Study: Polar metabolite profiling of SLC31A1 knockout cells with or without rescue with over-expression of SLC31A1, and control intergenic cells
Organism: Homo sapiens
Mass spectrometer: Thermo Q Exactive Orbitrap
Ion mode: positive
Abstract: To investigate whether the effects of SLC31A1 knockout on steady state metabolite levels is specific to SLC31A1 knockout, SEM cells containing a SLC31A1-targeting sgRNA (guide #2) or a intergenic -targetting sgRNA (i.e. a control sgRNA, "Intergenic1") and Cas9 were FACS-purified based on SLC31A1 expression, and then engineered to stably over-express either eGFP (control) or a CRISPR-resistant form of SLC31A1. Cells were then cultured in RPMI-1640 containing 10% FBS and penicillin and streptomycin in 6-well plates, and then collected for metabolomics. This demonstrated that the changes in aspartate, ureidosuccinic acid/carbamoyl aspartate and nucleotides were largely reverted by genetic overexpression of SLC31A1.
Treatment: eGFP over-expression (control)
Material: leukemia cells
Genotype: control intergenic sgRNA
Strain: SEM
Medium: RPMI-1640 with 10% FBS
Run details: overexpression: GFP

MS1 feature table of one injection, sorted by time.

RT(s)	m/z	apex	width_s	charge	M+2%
584	168.138	6.2e5	49	-	-
584	132.115	3.9e5	8	-	-
586	161.128	2.4e6	13	-	-
586	110.057	1.3e6	13	-	-
586	537.041	9.8e5	29	-	-
587	340.028	2.5e6	27	-	-
587	399.130	2.3e6	10	-	-
587	538.134	1.4e6	16	-	-
587	582.210	1.2e6	8	-	-
587	198.052	1.1e6	11	-	-
587	152.047	9.4e5	56	-	-
589	184.094	2.1e6	16	-	-
589	264.054	1.3e6	26	-	-
589	399.074	1.2e6	14	-	-
590	149.057	1.6e6	16	-	-
590	140.011	1.2e6	11	-	-
590	148.068	1.0e6	18	-	-
590	71.073	8.4e5	18	-	-
590	183.801	6.1e5	19	-	-
590	91.784	5.8e5	13	-	-
592	184.089	2.5e6	18	-	-
592	367.115	2.4e6	14	-	-
592	148.065	2.4e6	18	-	-
592	184.055	2.3e6	16	-	-
592	367.120	1.8e6	11	-	-
592	131.034	1.1e6	13	-	-
592	184.114	8.3e5	16	-	-
592	288.047	8.0e5	18	-	-
592	148.012	6.9e5	13	-	-
592	91.736	5.5e5	18	-	-
594	366.024	2.5e6	16	-	-
594	166.026	1.2e6	21	-	-
594	353.096	9.2e5	13	-	-
594	136.063	8.8e5	14	-	-
594	85.028	6.6e5	10	-	-
595	263.054	2.6e6	22	-	-
595	143.154	7.6e5	328	-	-
595	284.032	6.4e5	22	-	-
595	148.013	6.4e5	10	-	-
597	80.973	7.8e5	11	-	-
598	184.107	8.8e5	21	-	-
600	264.047	2.5e6	24	-	-
600	263.049	1.9e6	24	-	-
600	710.118	1.5e6	11	-	-
600	602.027	9.2e5	6	-	-
600	90.091	5.4e5	18	-	-
601	119.090	3.2e5	456	-	-
603	184.102	6.6e5	11	-	-
603	405.198	6.0e5	8	-	-
603	345.106	5.4e5	6	-	-
603	336.140	4.8e5	6	-	-
603	114.055	3.4e5	10	-	-
603	116.034	3.0e5	13	-	-
605	162.076	1.8e6	11	-	-
605	139.055	1.4e6	11	-	-
605	144.065	9.8e5	29	-	-
605	88.039	8.4e5	13	-	-
605	376.027	5.9e5	13	-	-
605	475.095	3.5e5	11	-	-
605	786.600	3.1e5	21	-	-
606	173.021	2.3e6	11	-	-
606	543.025	5.0e5	16	-	-
606	760.585	4.8e5	21	-	-
606	171.185	4.6e5	24	-	-
606	115.095	4.6e5	27	-	-
606	359.156	4.3e5	8	-	-
606	115.075	3.6e5	43	-	-
606	84.064	2.6e5	54	-	-
606	250.998	2.2e5	8	-	-
608	505.038	6.8e5	6	-	-
608	175.071	4.8e5	18	-	-
608	172.060	4.6e5	14	-	-
608	293.098	2.6e5	14	-	-
609	208.082	1.3e6	22	-	-
609	326.022	1.0e6	11	-	-
609	118.065	5.5e5	94	-	-
609	216.098	4.2e5	11	-	-
609	716.157	4.2e5	8	-	-
609	187.012	4.2e5	13	-	-
609	788.616	3.7e5	21	-	-
609	229.199	3.2e5	239	-	-
609	237.196	2.1e5	449	-	-
609	291.130	1.7e5	6	-	-
609	213.094	1.6e5	13	-	-
611	321.054	2.0e6	13	1	-
611	120.102	1.3e6	37	-	-
611	190.107	1.3e6	239	-	-
611	170.058	1.1e6	6	-	-
611	491.033	8.0e5	14	-	-
611	152.047	7.5e5	237	-	-
611	448.048	7.3e5	10	-	-
611	73.076	7.0e5	8	-	-
611	134.117	6.3e5	21	-	-
611	277.150	5.7e5	16	-	-
611	129.066	5.3e5	48	-	-
611	113.071	5.1e5	18	-	-
611	105.110	5.0e5	10	-	-
611	132.077	4.4e5	27	-	-
611	117.066	3.9e5	34	-	-
611	468.016	3.0e5	13	-	-
611	256.094	2.9e5	18	-	-
611	184.004	2.8e5	14	-	-
611	207.124	2.7e5	237	-	-
611	531.988	2.5e5	8	-	-
611	100.039	2.5e5	29	-	-
611	200.055	2.4e5	50	-	-
611	227.102	2.4e5	265	-	-
611	125.107	2.4e5	438	-	-
611	227.066	2.4e5	8	-	-
611	405.108	2.3e5	11	-	-
611	85.028	2.1e5	10	-	-
611	87.055	1.8e5	13	-	-
611	125.082	1.7e5	46	-	-
611	106.086	1.7e5	40	-	-
611	202.071	1.7e5	50	-	-
611	173.092	1.6e5	29	-	-
613	304.051	1.4e6	10	-	-
613	450.019	8.2e5	13	-	-
613	577.090	4.4e5	14	-	-
613	336.023	4.4e5	11	-	-
613	280.102	4.2e5	21	-	-
613	310.113	2.9e5	13	-	-
613	213.087	2.5e5	10	-	-
613	249.108	2.3e5	27	-	-
613	232.081	2.2e5	13	-	-
613	243.206	1.8e5	11	-	-
614	146.980	1.2e6	122	-	-
614	271.103	5.1e5	18	-	-
614	431.073	4.8e5	14	-	-
614	166.077	4.5e5	14	-	-
614	194.066	4.1e5	18	-	-
614	308.064	2.9e5	10	-	-
614	489.187	2.3e5	14	-	-
614	199.071	2.1e5	16	-	-
614	156.138	2.0e5	457	-	-
614	186.149	1.7e5	418	-	-
614	128.082	1.5e5	19	-	-
614	166.014	1.5e5	16	-	-
616	270.045	6.4e5	18	-	-
616	112.050	5.1e5	21	-	-
616	111.055	4.3e5	59	-	-
616	166.062	4.1e5	10	-	-
616	258.663	3.6e5	22	-	-
616	275.135	2.9e5	11	-	-
616	146.092	2.7e5	29	-	-
616	197.055	2.5e5	8	-	-
616	192.067	1.9e5	13	-	-
617	138.055	1.8e6	18	1	-
617	259.092	1.3e6	13	-	-
617	422.036	9.2e5	16	1	-
617	757.089	6.7e5	16	1	-
617	166.065	6.1e5	8	-	-
617	166.064	5.4e5	14	-	-
617	212.043	4.8e5	10	-	-
617	625.116	3.7e5	16	-	-
617	178.071	2.6e5	37	-	-
617	773.153	2.0e5	8	-	-
617	166.128	1.8e5	14	-	-
617	274.092	1.6e5	11	-	-
619	630.071	1.4e6	16	1	-
619	405.009	1.0e6	16	1	-
619	114.066	6.3e5	19	-	-
619	652.053	4.0e5	16	-	-
619	332.156	3.8e5	13	-	-
619	126.055	3.5e5	34	-	-
619	167.068	3.0e5	16	-	-
619	126.066	2.4e5	201	-	-
619	273.119	2.0e5	13	-	-
619	210.035	2.0e5	11	-	-
619	116.082	1.7e5	24	-	-
619	616.074	1.6e5	10	-	-
621	324.059	6.0e5	14	-	-
621	166.078	5.7e5	14	-	-
621	129.139	4.9e5	18	-	-
621	615.155	3.3e5	16	1	-
621	431.384	2.7e5	192	-	-
621	166.081	2.7e5	11	-	-
621	289.103	1.9e5	27	-	-
621	156.991	1.6e5	45	-	-
621	244.048	1.5e5	11	-	-
622	96.081	3.1e5	451	-	-
622	122.084	2.1e5	74	-	-
622	167.045	2.1e5	14	-	-
622	305.145	1.8e5	16	-	-
624	185.056	1.4e6	14	-	-
624	204.097	3.0e5	11	-	-
625	165.088	2.2e6	40	-	-
625	147.168	2.5e5	21	-	-
625	260.053	2.1e5	13	-	-
625	217.082	2.0e5	51	-	-
625	124.041	2.0e5	45	-	-
625	218.150	1.7e5	18	-	-
627	118.079	3.9e5	37	-	-
627	255.009	3.1e5	14	-	-
627	397.165	2.1e5	27	-	-
627	153.066	1.5e5	43	-	-
627	148.066	1.5e5	11	-	-
629	88.076	1.6e6	247	-	-
629	171.040	1.4e6	11	1	-
629	276.119	1.2e6	21	1	-
629	153.000	1.1e6	88	1	-
629	222.051	4.7e5	13	-	-
629	238.092	3.2e5	34	-	-
629	868.138	3.2e5	14	-	-
629	255.065	2.9e5	8	-	-
629	492.008	2.7e5	18	-	-
629	262.151	2.6e5	13	-	-
629	149.055	2.4e5	29	-	-
629	169.133	2.4e5	248	-	-
629	174.998	2.0e5	8	-	-
629	235.056	1.8e5	16	-	-
629	185.092	1.6e5	45	-	-
629	236.124	1.5e5	10	-	-
630	158.154	6.8e5	461	-	-
630	78.055	4.6e5	48	-	-
630	218.066	3.3e5	27	-	-
630	215.066	2.6e5	38	-	-
630	213.048	2.4e5	13	-	-
630	137.059	1.5e5	32	-	-
632	200.164	2.1e5	446	-	-
632	156.029	1.6e5	32	-	-
633	235.092	1.6e6	14	1	-
633	191.066	1.2e6	18	-	-
633	277.139	7.8e5	13	-	-
633	211.071	4.6e5	14	-	-
633	192.087	4.0e5	19	-	-
633	172.116	3.8e5	261	-	-
633	248.077	3.2e5	53	-	-
633	230.066	2.6e5	45	-	-
633	294.082	2.6e5	21	-	-
633	275.087	2.6e5	16	-	-
633	176.092	2.4e5	24	-	-
633	160.060	2.0e5	26	-	-
635	224.076	2.0e6	45	1	-
635	206.066	9.2e5	13	-	-
635	162.112	7.8e5	26	-	-
635	210.061	5.2e5	14	-	-
635	232.140	4.7e5	16	-	-
635	86.060	4.5e5	183	-	-
635	232.045	3.0e5	13	-	-
635	173.056	2.3e5	19	-	-
635	263.087	1.8e5	32	-	-
635	275.037	1.8e5	10	-	-
635	214.082	1.6e5	18	-	-
635	204.134	1.5e5	14	-	-
637	284.097	1.2e6	13	1	-
637	249.045	9.9e5	13	-	-
637	231.011	7.9e5	10	-	-
637	209.003	6.4e5	16	-	-
637	142.050	5.8e5	61	-	-
637	278.087	4.5e5	18	-	-
637	241.031	4.0e5	11	-	-
637	112.039	3.5e5	26	-	-
637	242.066	2.9e5	27	-	-
637	252.993	2.6e5	16	-	-
637	277.103	2.5e5	14	-	-
637	349.054	1.9e5	11	-	-
638	262.103	8.6e5	21	1	-
638	260.076	7.8e5	29	-	-
638	187.071	6.5e5	14	-	-
638	276.071	3.6e5	26	-	-
638	264.071	3.5e5	19	-	-
638	164.008	2.2e5	11	-	-
638	105.074	1.8e5	80	-	-
640	142.026	1.3e6	13	-	-
640	189.087	3.1e5	10	-	-
640	164.055	2.9e5	22	-	-
640	101.071	2.5e5	62	-	-
640	274.975	2.3e5	18	-	-
640	830.257	2.0e5	21	-	-
641	110.071	1.2e6	35	-	-
641	219.097	3.4e5	26	-	-
641	202.082	3.3e5	11	-	-
641	158.092	2.6e5	24	-	-
641	203.066	2.1e5	32	-	-
641	482.997	2.1e5	21	-	-
641	201.087	1.8e5	24	-	-
643	221.077	1.1e6	14	-	-
643	501.030	7.6e5	21	1	-
643	204.050	6.3e5	13	-	-
643	76.076	5.1e5	22	-	-
643	294.054	3.4e5	122	-	-
643	170.117	3.2e5	449	-	-
643	128.034	3.2e5	59	-	-
643	245.077	2.5e5	32	-	-
643	117.102	2.3e5	58	-	-
643	186.040	2.3e5	38	-	-
643	167.081	2.1e5	82	-	-
645	338.076	1.2e6	13	-	-
645	711.937	3.8e5	5	-	-
645	314.108	2.9e5	14	-	-
645	244.191	2.6e5	256	-	-
645	504.965	2.6e5	11	-	-
645	500.023	2.1e5	14	-	-
646	243.026	2.5e5	14	-	-
646	283.019	1.5e5	8	-	-
648	336.023	6.1e5	16	-	-
648	218.125	5.2e5	14	-	-
648	142.948	2.1e5	14	-	-
648	239.070	1.6e5	11	-	-
648	230.133	1.5e5	11	-	-
649	766.854	6.2e5	13	-	-
649	150.998	2.9e5	18	-	-
649	166.097	2.6e5	242	-	-
649	222.982	2.1e5	14	-	-
649	357.055	1.8e5	11	-	-
649	203.007	1.6e5	11	-	-
651	335.074	1.2e6	13	-	-
651	260.197	6.0e5	19	-	-
651	228.050	3.5e5	11	-	-
651	365.997	1.5e5	13	-	-
653	171.040	1.2e6	13	-	-
653	248.087	6.9e5	14	-	-
653	712.151	5.4e5	19	-	-
653	766.700	4.5e5	27	-	-
653	711.865	3.8e5	34	-	-
653	141.066	3.8e5	34	-	-
653	475.095	2.4e5	18	-	-
653	272.087	2.0e5	13	-	-
654	223.074	2.3e6	10	-	-
654	203.052	7.9e5	10	-	-
654	231.061	6.4e5	11	-	-
654	226.180	5.1e5	400	-	-
654	290.146	4.9e5	11	-	-
654	261.121	2.8e5	13	-	-
654	234.061	2.4e5	19	-	-
654	127.050	2.3e5	80	-	-
654	262.139	2.2e5	8	-	-
654	280.066	2.0e5	16	-	-
654	186.160	1.9e5	119	-	-
654	245.027	1.9e5	6	-	-
654	161.056	1.8e5	37	-	-
654	306.082	1.7e5	37	-	-
654	244.079	1.7e5	8	-	-
654	139.050	1.7e5	166	-	-
654	249.072	1.7e5	29	-	-
656	139.123	2.3e6	449	1	-
656	154.097	1.2e6	30	-	-
656	617.698	1.2e6	27	1	-
656	234.077	8.6e5	13	-	-
656	201.050	8.6e5	29	-	-
656	824.097	6.4e5	24	-	-
656	184.065	5.7e5	18	-	-
656	830.424	5.4e5	19	-	-
656	712.007	5.3e5	8	-	-
656	746.098	4.2e5	13	-	-
656	149.023	3.9e5	459	-	-
656	187.144	3.7e5	453	-	-
656	391.102	3.6e5	8	-	-
656	988.114	3.3e5	6	-	-
656	360.140	2.6e5	11	-	-
656	73.076	2.4e5	16	-	-
656	389.130	2.3e5	6	-	-
656	143.081	2.1e5	112	-	-
656	243.061	1.7e5	24	-	-
656	126.091	1.7e5	77	-	-
656	258.072	1.6e5	22	-	-
656	279.082	1.6e5	18	-	-
656	273.071	1.6e5	13	-	-
656	212.087	1.6e5	24	-	-
656	142.086	1.6e5	80	-	-
656	276.196	1.6e5	440	-	-
657	618.199	2.5e6	24	-	-
657	705.797	1.5e6	24	1	-
657	823.763	1.3e6	21	-	-
657	618.449	9.1e5	26	-	-
657	205.154	6.8e5	13	-	-
657	766.623	5.9e5	19	-	-
657	766.932	4.2e5	8	-	-
657	767.007	3.8e5	13	-	-
657	304.161	3.2e5	13	-	-
657	187.035	2.8e5	10	-	-
657	988.314	2.7e5	27	-	-
657	706.941	2.6e5	24	-	-
657	229.045	2.5e5	14	-	-
657	905.735	2.4e5	16	-	-
657	707.083	2.3e5	21	-	-
657	242.077	2.0e5	43	-	-
657	649.931	1.9e5	18	-	-
657	305.098	1.8e5	13	-	-
657	246.061	1.7e5	18	-	-
659	710.035	1.9e6	11	1	15
659	238.055	1.3e6	14	1	-
659	627.949	1.2e6	14	1	-
659	447.067	9.0e5	13	-	-
659	324.059	5.3e5	13	-	-
659	823.261	5.1e5	18	3	-
659	712.078	4.5e5	13	-	-
659	830.341	3.1e5	22	2	-
659	906.009	2.4e5	32	-	-
659	212.084	2.4e5	32	-	-
659	244.066	2.1e5	13	-	-
662	158.173	1.4e6	66	-	-
662	823.428	1.0e6	27	-	-
662	706.656	8.6e5	27	-	-
662	830.508	7.3e5	24	-	-
662	830.592	6.3e5	21	-	-
662	273.037	6.3e5	16	-	-
662	766.777	5.8e5	21	-	-
662	525.030	5.4e5	11	-	-
